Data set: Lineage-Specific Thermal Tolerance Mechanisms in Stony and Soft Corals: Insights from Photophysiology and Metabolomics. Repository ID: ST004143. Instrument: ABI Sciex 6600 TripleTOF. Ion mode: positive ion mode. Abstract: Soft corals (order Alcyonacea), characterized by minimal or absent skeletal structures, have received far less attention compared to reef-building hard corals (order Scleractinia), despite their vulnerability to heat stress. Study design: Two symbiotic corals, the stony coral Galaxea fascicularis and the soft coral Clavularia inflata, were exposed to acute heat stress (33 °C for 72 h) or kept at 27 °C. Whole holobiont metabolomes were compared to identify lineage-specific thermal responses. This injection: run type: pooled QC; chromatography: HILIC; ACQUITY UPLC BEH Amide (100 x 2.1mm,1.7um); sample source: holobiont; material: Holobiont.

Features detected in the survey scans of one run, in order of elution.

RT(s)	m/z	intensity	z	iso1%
55	588.412	1.9e6	-	-
55	820.600	1.8e6	-	-
55	159.092	1.5e6	-	-
55	136.112	1.5e6	-	-
55	614.256	7.0e6	1	40
55	225.087	5.8e6	-	-
55	179.045	5.0e6	-	-
55	411.189	4.2e6	-	-
55	385.125	4.1e6	-	-
55	179.143	2.4e6	-	-
55	151.050	1.9e6	-	-
55	266.114	1.8e6	-	-
55	528.499	1.6e6	-	-
56	293.211	4.4e6	-	-
56	216.077	3.1e6	-	-
56	259.129	2.0e6	-	-
56	389.267	1.9e6	-	-
57	331.263	1.1e7	1	22
57	600.241	9.9e6	1	30
57	321.279	4.0e6	-	-
57	303.268	3.5e6	-	-
57	189.087	3.2e6	-	-
57	176.985	2.5e6	-	-
57	240.098	2.5e6	-	-
57	792.567	2.5e6	-	-
57	241.119	2.0e6	-	-
57	542.199	5.9e6	1	31
57	343.114	4.7e6	-	-
57	369.264	3.7e6	-	-
57	456.198	3.3e6	-	-
57	574.432	2.8e6	-	-
57	251.201	2.6e6	-	-
57	326.098	1.7e6	-	-
57	519.183	1.7e6	-	-
57	444.198	1.7e6	-	-
57	306.097	1.6e6	-	-
58	430.182	1.0e7	-	-
58	434.322	7.5e6	2	48
58	344.145	7.3e6	-	-
58	261.108	5.8e6	-	-
58	281.013	4.9e6	-	-
58	304.123	3.3e6	-	-
58	425.809	3.1e6	-	-
58	174.987	2.5e6	-	-
58	287.066	2.3e6	-	-
58	97.040	2.1e6	-	-
58	510.173	1.3e6	-	-
58	257.124	1.3e6	-	-
58	785.300	1.3e6	-	-
58	436.136	9.9e5	-	-
58	129.066	1.4e7	-	-
58	157.061	7.2e6	-	-
58	283.011	4.3e6	-	-
58	429.203	2.7e6	-	-
58	464.239	2.4e6	-	-
58	403.284	2.0e6	-	-
58	388.144	1.9e6	-	-
58	259.093	1.8e6	-	-
58	207.018	1.6e6	-	-
58	371.109	1.3e6	-	-
58	287.124	1.2e6	-	-
59	355.248	9.6e6	1	22
59	850.610	8.6e6	1	49
59	353.269	6.2e6	1	27
59	294.243	4.6e6	-	-
59	429.373	4.0e6	-	-
59	452.240	3.6e6	-	-
59	243.098	2.6e6	-	-
59	428.366	2.0e6	-	-
59	605.246	1.9e6	-	-
59	417.202	1.8e6	-	-
59	467.166	1.6e6	-	-
59	413.119	1.6e6	-	-
59	305.134	1.5e6	-	-
59	216.087	1.0e6	-	-
60	321.243	1.3e7	1	21
60	612.409	1.0e7	1	30
60	126.055	9.9e6	-	-
60	590.427	9.0e6	1	33
60	100.076	4.3e6	-	-
60	338.135	4.0e6	-	-
60	549.250	2.9e6	-	-
60	318.138	2.1e6	-	-
60	108.045	1.5e6	-	-
60	292.129	1.4e6	-	-
60	198.076	1.2e6	-	-
60	836.594	1.1e6	-	-
60	210.077	1.1e6	-	-
60	339.253	1.1e7	1	24
60	282.120	1.0e7	-	-
60	406.353	7.2e6	1	29
60	137.071	5.3e6	-	-
60	833.574	3.0e6	-	-
60	459.161	2.1e6	-	-
60	554.199	1.8e6	-	-
60	219.098	1.6e6	-	-
60	424.141	1.5e6	-	-
60	560.416	1.4e6	-	-
61	528.183	1.5e7	1	25
61	456.335	8.6e6	2	49
